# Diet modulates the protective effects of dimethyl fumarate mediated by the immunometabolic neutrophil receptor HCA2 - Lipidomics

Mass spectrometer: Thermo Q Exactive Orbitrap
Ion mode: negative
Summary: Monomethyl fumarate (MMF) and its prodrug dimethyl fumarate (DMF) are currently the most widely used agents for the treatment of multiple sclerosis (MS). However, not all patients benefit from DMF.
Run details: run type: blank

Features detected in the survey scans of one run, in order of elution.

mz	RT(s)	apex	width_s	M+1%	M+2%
876.867	1637	2.0e4	11	-	-
760.862	1638	3.6e4	28	-	-
1114.734	1638	2.2e4	88	-	-
895.339	1638	1.9e4	8	-	-
634.889	1639	3.1e4	43	-	-
916.853	1639	2.3e4	42	-	-
556.816	1639	1.9e4	51	-	-
702.876	1641	2.8e4	17	-	-
770.093	1641	2.2e4	9	-	-
1432.778	1641	2.2e4	12	-	-
1012.841	1641	2.1e4	17	-	-
970.339	1641	1.8e4	15	-	-
848.865	1642	2.6e4	59	-	-
1389.210	1642	2.2e4	9	-	-
1202.783	1642	2.0e4	27	-	-
537.769	1642	1.9e4	7	-	-
569.854	1642	1.8e4	15	-	-
265.148	1643	1.8e4	19	-	-
674.726	1643	1.7e4	38	-	-
1095.818	1645	3.5e4	37	-	-
1098.805	1645	2.8e4	20	-	-
886.819	1645	2.1e4	14	-	-
923.824	1645	2.0e4	7	-	-
1101.797	1645	2.0e4	23	-	-
1268.054	1646	1.9e4	11	-	-
716.461	1646	1.8e4	16	-	-
836.887	1647	2.8e4	63	-	-
715.848	1647	2.7e4	24	-	-
1218.784	1647	2.6e4	8	-	-
1051.777	1647	2.0e4	31	-	-
1084.810	1647	1.9e4	7	-	-
860.567	1647	1.8e4	20	-	-
944.661	1647	1.8e4	26	-	-
919.812	1647	1.8e4	16	-	-
855.617	1647	1.8e4	12	-	-
1071.822	1649	3.7e4	38	-	-
1285.763	1649	2.8e4	82	80	-
1554.735	1649	2.4e4	5	-	-
1250.708	1649	1.8e4	14	124	-
753.853	1650	3.3e4	119	-	-
1038.815	1650	3.2e4	163	-	-
766.377	1650	2.3e4	14	-	-
1295.084	1650	1.8e4	22	-	-
821.841	1651	2.5e4	12	-	-
1109.025	1651	2.4e4	18	-	-
480.954	1651	2.2e4	142	-	-
845.588	1651	2.0e4	35	-	-
772.804	1653	2.8e4	10	-	-
984.840	1653	2.8e4	27	-	-
991.809	1653	2.6e4	23	-	-
1203.781	1653	2.4e4	13	-	-
1212.993	1653	2.2e4	16	-	-
1337.758	1653	2.2e4	30	-	-
1044.752	1653	1.9e4	16	-	-
712.890	1654	2.5e4	47	-	-
818.553	1654	2.0e4	24	-	-
1098.865	1654	1.8e4	8	-	-
783.835	1656	3.3e4	49	-	-
1540.721	1656	2.3e4	50	-	-
1036.810	1656	2.2e4	8	-	-
1182.722	1656	2.0e4	14	-	-
496.949	1656	1.8e4	13	-	-
1082.811	1657	2.5e4	19	-	-
604.872	1657	2.0e4	24	-	-
1608.701	1657	1.9e4	16	-	-
556.816	1657	1.9e4	22	-	-
978.333	1657	1.9e4	13	-	-
1362.179	1658	2.1e4	35	-	-
804.817	1660	2.0e4	8	-	-
595.860	1660	1.8e4	22	-	-
987.068	1661	2.5e4	38	-	-
935.800	1661	2.4e4	12	-	-
1296.088	1661	2.2e4	19	-	-
566.901	1662	2.5e4	37	-	-
639.858	1662	2.0e4	31	-	-
1215.803	1664	2.7e4	73	-	-
1150.796	1664	2.7e4	61	-	-
740.849	1664	2.3e4	20	-	-
668.842	1664	2.2e4	80	-	-
876.868	1664	2.0e4	19	-	-
379.156	1664	1.9e4	12	-	-
1061.798	1665	2.3e4	7	-	-
1218.785	1666	2.8e4	19	-	-
453.926	1666	2.6e4	117	-	-
1106.807	1666	2.3e4	13	-	-
772.804	1667	2.6e4	31	-	-
821.499	1667	2.3e4	110	-	-
687.760	1667	2.2e4	45	-	-
929.336	1667	1.9e4	22	-	-
1270.769	1667	1.9e4	15	-	-
537.769	1669	2.4e4	13	-	-
691.452	1669	2.2e4	12	-	-
793.360	1669	2.0e4	18	-	-
1554.737	1670	3.1e4	39	-	-
842.785	1670	2.8e4	191	-	-
715.848	1670	2.7e4	31	-	-
701.445	1670	2.4e4	85	-	-
393.172	1670	2.3e4	78	-	-
1039.819	1670	2.3e4	8	-	-
767.868	1670	1.9e4	8	-	-
